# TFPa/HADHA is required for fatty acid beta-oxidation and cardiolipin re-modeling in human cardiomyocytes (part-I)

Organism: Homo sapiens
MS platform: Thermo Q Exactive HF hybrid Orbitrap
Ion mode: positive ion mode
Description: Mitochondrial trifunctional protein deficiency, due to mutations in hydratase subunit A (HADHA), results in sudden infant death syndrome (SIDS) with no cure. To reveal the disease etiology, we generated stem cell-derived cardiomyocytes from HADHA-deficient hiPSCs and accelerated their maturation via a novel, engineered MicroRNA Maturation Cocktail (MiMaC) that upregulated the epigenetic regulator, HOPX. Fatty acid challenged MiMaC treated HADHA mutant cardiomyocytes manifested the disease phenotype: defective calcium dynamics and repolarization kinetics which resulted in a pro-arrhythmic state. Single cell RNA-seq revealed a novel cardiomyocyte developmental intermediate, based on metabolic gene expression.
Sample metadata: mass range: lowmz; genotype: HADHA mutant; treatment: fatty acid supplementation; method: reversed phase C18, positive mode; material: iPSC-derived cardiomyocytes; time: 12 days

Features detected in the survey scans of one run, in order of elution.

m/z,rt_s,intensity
961.6980,601,2.8e5
1050.8490,601,2.2e5
214.0705,601,2.8e5
464.3736,601,2.7e5
131.1623,602,3.1e6
716.6342,602,1.0e6
919.7142,602,4.6e5
911.7889,602,4.5e5
695.5738,602,3.7e5
1006.7919,603,3.8e5
214.1009,604,1.1e6
995.7453,604,2.1e5
1018.8797,604,1.4e6
1058.9098,604,6.1e5
1005.7873,604,6.1e5
969.7301,604,3.4e5
130.1639,604,2.9e5
912.7938,604,2.2e5
237.4469,604,2.2e5
979.7721,604,2.8e6
1003.8439,604,4.6e5
1044.8955,605,8.6e5
1032.8946,605,6.6e5
808.7386,605,5.5e5
135.0837,605,5.5e5
269.2261,605,5.0e5
936.8009,605,3.0e5
153.1385,605,2.7e5
237.1960,605,2.6e5
956.7673,605,2.2e5
243.7000,605,2.1e5
138.0913,607,2.5e5
825.6942,608,6.3e5
852.7124,608,1.4e6
834.7543,608,1.1e6
917.8358,608,1.1e6
849.7646,608,7.5e5
890.8167,608,4.6e5
409.3825,608,3.2e5
130.1645,608,3.0e5
